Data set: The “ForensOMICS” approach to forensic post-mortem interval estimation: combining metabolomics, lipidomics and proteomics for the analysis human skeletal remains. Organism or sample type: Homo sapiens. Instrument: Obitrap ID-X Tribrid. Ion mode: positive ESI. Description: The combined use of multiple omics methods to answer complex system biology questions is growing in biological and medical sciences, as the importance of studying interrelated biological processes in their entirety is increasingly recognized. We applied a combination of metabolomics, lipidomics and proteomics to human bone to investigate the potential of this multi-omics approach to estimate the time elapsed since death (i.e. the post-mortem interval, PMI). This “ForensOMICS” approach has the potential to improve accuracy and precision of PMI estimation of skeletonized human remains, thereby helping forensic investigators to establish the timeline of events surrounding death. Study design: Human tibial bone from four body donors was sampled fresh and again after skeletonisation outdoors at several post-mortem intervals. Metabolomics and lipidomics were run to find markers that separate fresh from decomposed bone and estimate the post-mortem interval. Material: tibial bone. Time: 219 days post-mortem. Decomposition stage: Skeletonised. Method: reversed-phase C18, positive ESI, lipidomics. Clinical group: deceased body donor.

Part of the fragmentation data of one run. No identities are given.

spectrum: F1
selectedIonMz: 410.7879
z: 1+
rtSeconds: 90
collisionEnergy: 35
masses: [80.9476,89.0594,150.1349,191.8665,244.2457,245.0738,352.8019]
heights: [59,100,69,56,73,59,69]

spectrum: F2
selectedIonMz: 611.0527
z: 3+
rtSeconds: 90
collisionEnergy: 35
masses: [173.4608,177.1115,199.1248,206.0185,221.1380,382.1873,422.2408,426.9425,544.3144,605.7071,670.9421,784.4901,969.0818,988.8137]
heights: [100,45,12,9,22,9,9,9,10,10,9,10,9,10]

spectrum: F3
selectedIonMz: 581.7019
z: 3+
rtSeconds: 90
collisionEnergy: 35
masses: [146.7455,161.3599,165.5087,173.4568,173.4664,177.1117,193.8749,199.1252,221.1382,297.6969,299.7241,357.3294,431.6695,1030.4056]
heights: [8,9,10,100,55,27,9,13,15,10,9,10,11,12]

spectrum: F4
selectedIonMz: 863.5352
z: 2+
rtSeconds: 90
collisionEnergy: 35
masses: [166.5178,173.4579,173.4670,177.1118,199.1413,221.1382,231.9492,305.1017,542.2881,631.6628,782.8572,1413.7659]
heights: [11,100,24,23,15,13,13,13,15,14,13,18]

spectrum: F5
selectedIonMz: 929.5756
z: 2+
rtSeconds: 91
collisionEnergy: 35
masses: [173.4623,181.8134,183.2608,244.6572,268.1305,268.2432,322.5519,413.3692,522.5964,571.1490,774.9395,812.6034,1003.6340,1406.2037]
heights: [100,10,11,11,12,11,11,12,12,11,14,11,15,12]

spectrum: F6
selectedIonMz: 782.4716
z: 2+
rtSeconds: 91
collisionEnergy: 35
masses: [133.0856,143.1530,173.4586,173.4679,177.1122,738.2246,887.4179,955.1313,1166.0785,1556.5717]
heights: [23,7,100,21,12,11,11,10,12,11]

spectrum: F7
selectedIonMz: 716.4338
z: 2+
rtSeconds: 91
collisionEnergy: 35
masses: [133.0855,173.4568,173.4664,177.1116,221.1377,241.2158,283.1744,327.2017,371.2267,445.0465,459.2801,503.3049,649.7577,699.4874]
heights: [100,85,45,46,16,33,14,18,15,11,14,54,12,29]

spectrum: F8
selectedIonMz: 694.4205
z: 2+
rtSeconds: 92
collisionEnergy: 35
masses: [133.0855,137.0596,173.4624,177.1118,195.1226,239.1478,243.1226,283.1747,287.1486,327.2018,331.1738,371.2262,459.2810,722.9185]
heights: [85,9,100,18,10,12,11,24,10,13,8,15,10,8]

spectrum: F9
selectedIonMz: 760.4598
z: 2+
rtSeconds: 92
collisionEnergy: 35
masses: [133.0855,173.4591,177.1119,241.2155,247.4196,301.8203,335.9919,415.2542,470.6432,488.3935,527.0637,547.3311,743.5123,1040.8265]
heights: [57,100,28,16,9,9,9,9,9,8,8,24,9,8]

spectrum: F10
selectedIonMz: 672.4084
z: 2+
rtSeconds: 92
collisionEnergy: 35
masses: [133.0854,173.4609,177.1117,227.2004,239.1481,241.2157,243.1225,283.1747,371.2274,375.2017,415.2531,459.2797,473.2582,655.4614]
heights: [100,64,37,8,11,18,9,11,7,8,7,37,9,23]

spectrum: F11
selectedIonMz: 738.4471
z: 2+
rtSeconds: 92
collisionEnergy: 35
masses: [133.0855,147.3483,147.3578,147.3676,147.3773,173.4602,177.1117,221.1370,239.1476,283.1740,300.9655,327.2011,371.2266,578.5603]
heights: [100,13,33,18,13,85,25,12,19,13,17,17,15,13]

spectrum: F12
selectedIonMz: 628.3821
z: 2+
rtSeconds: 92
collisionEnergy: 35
masses: [133.0855,155.0699,173.4565,173.4660,177.1118,195.1225,239.1486,241.2160,283.1751,327.2014,371.2277,415.2541,611.3547,611.4359]
heights: [100,8,31,22,44,9,16,25,14,13,15,57,8,18]

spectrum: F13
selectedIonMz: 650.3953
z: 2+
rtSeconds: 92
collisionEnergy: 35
masses: [133.0855,173.4582,173.4673,177.1118,221.1375,239.1482,283.1746,327.2007,331.1743,371.2278,375.2017,415.2533,419.2274,633.3664]
heights: [100,63,10,32,11,18,21,12,17,16,9,15,11,11]

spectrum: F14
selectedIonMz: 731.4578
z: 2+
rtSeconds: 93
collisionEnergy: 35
masses: [133.0855,134.0892,173.4613,175.0959,177.1118,199.1245,221.1377,265.1639,283.1749,353.2167,547.3313,715.5178,1093.6783,1128.9919]
heights: [100,9,93,8,48,7,19,7,7,12,53,32,8,7]

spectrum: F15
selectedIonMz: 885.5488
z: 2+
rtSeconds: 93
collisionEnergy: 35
masses: [159.6287,171.3574,173.4558,173.4656,264.6992,359.1972,379.5462,406.1668,453.9702,694.7503,720.0946,885.5479,897.3919,1051.8467]
heights: [19,18,85,100,23,19,22,22,19,23,24,28,25,24]

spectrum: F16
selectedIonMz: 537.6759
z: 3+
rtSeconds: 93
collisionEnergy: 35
masses: [147.3542,147.3640,173.4566,173.4662,177.1117,199.1247,199.6263,221.1378,243.1506,397.2428,449.5334,1066.3241,1236.6080,1460.6261]
heights: [71,50,91,61,99,63,36,100,53,29,27,27,32,31]

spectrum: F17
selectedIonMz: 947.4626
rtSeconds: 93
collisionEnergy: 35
masses: [134.0624,143.0808,164.8691,222.2402,238.0192,390.1754,488.4283,492.7966,521.0536,565.5555,623.5687,878.9213]
heights: [66,68,83,81,81,83,88,87,87,86,100,95]

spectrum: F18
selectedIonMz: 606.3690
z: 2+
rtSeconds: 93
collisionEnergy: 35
masses: [111.0437,133.0855,137.0593,155.0701,173.4621,177.1118,195.1223,239.1481,243.1217,283.1746,287.1475,327.2004,419.2285,589.3423]
heights: [15,100,9,11,53,34,13,19,15,19,12,17,9,18]

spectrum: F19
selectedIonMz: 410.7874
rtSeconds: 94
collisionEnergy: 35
masses: [69.9241,83.8736,89.0595,156.8814,165.8405,174.1322,199.9969,274.2634,292.8925,350.6502]
heights: [76,83,91,79,82,89,96,84,83,100]

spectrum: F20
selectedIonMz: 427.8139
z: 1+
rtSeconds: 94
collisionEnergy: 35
masses: [70.0895,77.0819,89.0596,301.3645,339.6880]
heights: [75,75,100,87,83]

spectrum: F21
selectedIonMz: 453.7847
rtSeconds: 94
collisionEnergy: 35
masses: [73.8738,89.0594,133.0855,237.9361,239.1486,240.1510,249.1638,263.8251]
heights: [25,100,58,31,84,29,29,29]

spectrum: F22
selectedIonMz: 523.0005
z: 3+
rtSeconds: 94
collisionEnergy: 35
masses: [133.0855,155.0985,173.4587,173.4673,177.1117,199.1249,221.1379,243.1515,273.8668,283.1739,295.6916,397.2437,679.4122,1561.5226]
heights: [100,11,65,12,51,22,31,7,7,7,8,7,10,8]

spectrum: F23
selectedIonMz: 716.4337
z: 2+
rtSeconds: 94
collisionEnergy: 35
masses: [133.0855,167.2546,173.4551,173.4644,177.1117,195.1223,221.1375,241.2154,283.1750,415.2517,503.3055,558.2043,699.4838,707.9200]
heights: [100,9,24,55,34,10,18,18,21,9,38,9,12,10]

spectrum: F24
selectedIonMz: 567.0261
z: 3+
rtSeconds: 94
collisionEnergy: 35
masses: [149.4307,173.4600,177.1118,182.3568,199.1245,212.2898,221.1378,243.1515,265.1647,283.1743,320.1840,363.2832,794.6895,1574.2704]
heights: [10,100,71,10,15,10,42,11,14,16,12,12,11,13]

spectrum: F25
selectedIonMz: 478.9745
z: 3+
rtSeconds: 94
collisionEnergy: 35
masses: [133.0855,147.3369,147.3457,147.3566,147.3656,147.3760,173.4584,177.1116,199.1250,221.1381,243.1507,283.1747,353.2153,777.0594]
heights: [100,11,13,29,17,11,67,65,16,23,12,12,12,11]

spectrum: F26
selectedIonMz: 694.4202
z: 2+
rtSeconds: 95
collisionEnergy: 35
masses: [133.0854,137.0592,155.0697,173.4539,173.4635,177.1117,226.4227,371.2271,390.0953,419.2256,772.3891,847.6661,1004.5539,1076.2251]
heights: [80,12,12,22,100,38,9,18,11,11,11,11,11,10]

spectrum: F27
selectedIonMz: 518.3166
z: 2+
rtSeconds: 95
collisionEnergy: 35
masses: [133.0855,137.0592,173.4568,173.4663,177.1116,195.1226,283.1733,287.1482,371.2281,405.2550,484.7211,501.2896,577.9634,825.4695]
heights: [100,11,56,35,24,23,15,17,12,11,11,15,11,13]

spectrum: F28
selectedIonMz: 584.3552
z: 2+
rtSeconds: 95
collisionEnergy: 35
masses: [133.0855,147.3550,147.3644,147.3751,155.0697,173.4609,177.1116,195.1221,239.1483,241.2158,283.1748,327.2018,371.2276,567.4090]
heights: [100,23,12,11,10,57,35,16,16,22,16,15,52,17]

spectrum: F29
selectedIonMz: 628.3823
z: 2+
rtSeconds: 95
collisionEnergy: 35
masses: [133.0855,173.4551,173.4644,177.1117,195.1223,239.1484,241.2156,283.1747,287.1483,327.2009,371.2273,415.2534,611.3552,611.4349]
heights: [100,12,28,31,13,12,17,18,9,9,11,43,13,16]

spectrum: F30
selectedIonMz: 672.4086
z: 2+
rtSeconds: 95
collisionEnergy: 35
masses: [133.0854,155.0699,173.4556,173.4655,177.1117,239.1485,241.2155,283.1747,327.1999,371.2272,375.2000,415.2542,459.2794,655.3803]
heights: [100,8,24,30,37,15,15,19,10,11,10,10,44,11]

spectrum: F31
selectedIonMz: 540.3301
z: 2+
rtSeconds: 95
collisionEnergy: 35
masses: [103.0386,131.0698,133.0855,173.4584,177.1118,195.1226,239.1483,241.2160,243.1223,283.1746,327.2007,341.1798,523.3825,523.4203]
heights: [14,10,100,35,29,12,14,27,11,16,89,12,18,17]

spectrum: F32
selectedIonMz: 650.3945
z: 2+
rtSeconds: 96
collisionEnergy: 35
masses: [133.0855,156.5804,173.4620,177.1116,230.3951,259.6953,393.3437,415.2542,549.2243,592.9911,721.1264,735.6816,917.0906,1109.4764]
heights: [61,12,100,21,12,12,12,19,13,14,13,11,19,12]

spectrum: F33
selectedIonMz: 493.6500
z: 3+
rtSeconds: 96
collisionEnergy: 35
masses: [133.0855,168.7727,173.4583,177.1116,180.4275,187.8840,199.1243,236.6871,239.1476,243.1520,312.3217,324.4491,467.7342,796.2215]
heights: [95,15,100,47,14,14,16,13,15,16,13,16,16,15]

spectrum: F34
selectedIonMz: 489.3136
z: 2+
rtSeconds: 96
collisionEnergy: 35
masses: [133.0856,162.7403,173.4555,173.4650,177.1117,177.9196,186.0336,217.1738,303.9766,323.7207,364.8621,395.9301,472.3364,481.7384]
heights: [100,13,44,64,42,11,11,14,14,14,13,14,24,17]

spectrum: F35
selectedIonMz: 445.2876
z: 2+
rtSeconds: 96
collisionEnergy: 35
masses: [133.0855,147.3492,147.3587,147.3687,147.3787,173.4620,177.1117,199.1248,221.1383,316.1825,548.4816,728.3579,783.1843,828.6547]
heights: [98,19,40,21,16,100,50,27,39,15,19,14,15,14]

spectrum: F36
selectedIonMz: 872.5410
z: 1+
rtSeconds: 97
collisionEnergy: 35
masses: [133.0855,139.1743,154.1973,177.1118,212.0471,241.8366,330.6992,399.6708,453.2119,496.7563,514.3945,556.6779,723.8260,799.2092]
heights: [100,24,26,42,30,30,31,26,32,30,32,37,47,33]

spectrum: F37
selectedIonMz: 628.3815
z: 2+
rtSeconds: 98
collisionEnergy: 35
masses: [133.0855,173.4629,177.1117,195.1226,221.1381,239.1485,241.2156,283.1744,327.2009,415.2538,429.2317,611.3527,611.4351,611.4797]
heights: [100,51,38,9,10,17,31,17,16,77,10,13,20,10]

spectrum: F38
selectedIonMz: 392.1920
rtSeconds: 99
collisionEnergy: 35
masses: [70.0649,72.0190,89.0594,123.1309,162.0546,164.9203,166.0906,170.0843,204.1013,215.8505,270.2110,349.9470,392.1941]
heights: [6,5,7,4,14,5,4,4,5,4,5,4,100]

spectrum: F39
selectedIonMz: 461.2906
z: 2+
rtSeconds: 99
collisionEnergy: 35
masses: [121.0644,133.0855,147.0798,165.0905,173.4560,173.4652,177.1117,209.1165,348.1656,416.2574,416.5450,615.3821,684.4167,768.5361]
heights: [100,64,10,41,40,41,23,14,10,17,10,16,11,33]

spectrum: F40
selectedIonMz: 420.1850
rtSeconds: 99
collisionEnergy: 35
masses: [70.0648,71.0853,149.0231,196.0087,234.1984,307.0974,307.2641,375.8926,380.7155,420.1873]
heights: [12,7,16,7,7,7,6,7,7,100]

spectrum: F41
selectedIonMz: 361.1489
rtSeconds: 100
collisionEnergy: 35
masses: [70.0651,104.8970,143.0263,164.9198,274.2586,318.0322,361.1483]
heights: [16,14,15,18,16,16,100]

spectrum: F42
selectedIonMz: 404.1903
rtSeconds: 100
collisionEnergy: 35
masses: [119.9017,305.1222,404.1905]
heights: [11,11,100]

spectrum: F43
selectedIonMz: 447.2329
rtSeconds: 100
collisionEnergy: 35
masses: [70.0648,89.0594,165.0492,184.0982,202.8807,209.9201,244.0222,247.1164,369.4198,447.2325]
heights: [9,15,8,8,9,8,10,9,9,100]

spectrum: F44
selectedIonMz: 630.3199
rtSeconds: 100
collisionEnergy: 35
masses: [87.9490,87.9937,89.0594,112.9124,133.0855,148.8206,222.8781,227.1018,284.1230,294.9925,514.7432,587.3495,630.3193]
heights: [14,14,19,14,20,13,15,15,17,14,13,15,100]

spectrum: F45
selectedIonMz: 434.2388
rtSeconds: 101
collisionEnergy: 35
masses: [76.9328,89.0594,133.0858,177.1118,200.7982,273.8269,342.1999,366.9092,417.2576,434.2363]
heights: [27,70,48,36,30,29,32,28,47,100]

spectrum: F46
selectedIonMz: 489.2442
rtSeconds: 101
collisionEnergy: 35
masses: [89.0596,133.0855,174.0419,263.1547,277.7838,466.0512,472.3351,489.2435]
heights: [32,31,17,19,16,19,22,100]

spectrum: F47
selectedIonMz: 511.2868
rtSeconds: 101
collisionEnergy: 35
masses: [70.0649,89.0595,96.8656,105.9698,133.0855,186.0692,206.9051,213.0356,289.8543,350.3588,430.5100]
heights: [100,89,32,33,54,36,35,33,33,37,36]

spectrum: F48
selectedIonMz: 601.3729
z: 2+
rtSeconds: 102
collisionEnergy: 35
masses: [121.0644,131.0700,133.0855,147.0799,165.0905,173.4580,177.1117,221.1380,225.1268,269.1532,416.2576,584.4456,784.4875,1080.6451]
heights: [56,13,100,18,13,69,42,22,22,27,12,15,15,22]

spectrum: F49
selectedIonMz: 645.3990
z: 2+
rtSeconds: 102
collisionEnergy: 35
masses: [121.0643,131.0699,133.0855,147.0800,173.4627,177.1116,199.1248,221.1382,225.1268,269.1531,309.1903,353.2159,916.5636,1168.6936]
heights: [48,12,100,16,79,44,16,29,21,33,13,15,13,12]

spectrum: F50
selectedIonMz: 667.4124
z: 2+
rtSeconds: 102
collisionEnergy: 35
masses: [121.0644,133.0855,147.3547,147.3652,147.3757,173.4552,173.4646,177.1117,221.1377,225.1269,269.1532,357.3341,658.9026,916.5633]
heights: [46,100,36,23,17,33,60,50,30,19,38,17,17,22]

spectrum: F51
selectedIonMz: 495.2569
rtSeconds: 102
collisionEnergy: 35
masses: [70.0650,89.0593,96.0803,97.8774,111.1171,129.1023,130.8533,133.0857,380.6950,430.3185]
heights: [100,95,48,47,50,46,44,51,43,50]

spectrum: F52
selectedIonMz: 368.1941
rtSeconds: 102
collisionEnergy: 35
masses: [70.0649,72.9547,164.9200,214.0978,243.8510,289.1734,301.9202]
heights: [100,32,67,36,38,39,40]

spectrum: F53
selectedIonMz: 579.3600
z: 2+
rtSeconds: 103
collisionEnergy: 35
masses: [121.0644,131.0698,131.0852,133.0855,147.0800,165.0906,173.4633,177.1116,199.1248,221.1378,225.1268,269.1531,920.5549,1036.6243]
heights: [69,12,13,100,22,18,35,42,12,29,21,36,11,32]

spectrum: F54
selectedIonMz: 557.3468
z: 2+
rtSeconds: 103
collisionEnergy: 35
masses: [105.0695,121.0644,131.0853,133.0855,147.0798,165.0904,173.4634,177.1118,221.1382,225.1272,269.1527,372.2310,992.5971,993.6001]
heights: [100,36,7,49,9,13,26,22,10,10,19,7,27,8]

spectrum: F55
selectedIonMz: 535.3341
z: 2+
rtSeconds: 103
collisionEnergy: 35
masses: [105.0695,121.0644,130.0647,133.0855,136.0389,147.0800,173.4554,173.4649,177.1117,221.1378,225.1269,269.1530,337.1537,948.5704]
heights: [100,39,11,42,20,8,7,12,17,10,10,16,8,36]

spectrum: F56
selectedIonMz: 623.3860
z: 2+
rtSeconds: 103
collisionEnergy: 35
masses: [117.0906,121.0644,133.0855,147.3491,147.3596,173.4573,173.4666,177.1117,199.1247,221.1375,225.1267,269.1532,353.2174,1124.6732]
heights: [15,66,100,16,31,49,17,37,16,29,20,39,20,26]

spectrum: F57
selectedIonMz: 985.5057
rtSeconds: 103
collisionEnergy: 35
masses: [102.0388,119.8884,128.0643,147.1366,206.1950,294.1216,417.9929,462.4632,557.8597,734.3961,985.5095]
heights: [5,5,6,6,7,8,8,7,8,9,100]

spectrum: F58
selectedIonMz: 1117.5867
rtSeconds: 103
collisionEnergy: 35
masses: [162.9554,216.8275,219.1511,225.1966,227.7803,245.1921,250.8738,395.0151,422.3749,461.0883,483.1981,607.4457,1022.2939,1117.5870]
heights: [15,20,18,16,16,15,17,21,18,18,18,19,19,100]

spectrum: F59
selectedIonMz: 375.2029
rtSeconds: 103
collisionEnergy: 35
masses: [70.0647,80.0009,89.8654,93.1022,99.8790,357.6693,358.1028,375.2015]
heights: [48,56,50,53,52,70,58,100]

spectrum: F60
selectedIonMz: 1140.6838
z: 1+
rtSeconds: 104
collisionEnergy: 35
masses: [121.0646,133.0856,156.8015,177.1118,269.1535,316.2973,355.1467,561.3643,1037.5699,1140.6794]
heights: [55,61,18,22,43,24,24,35,28,100]
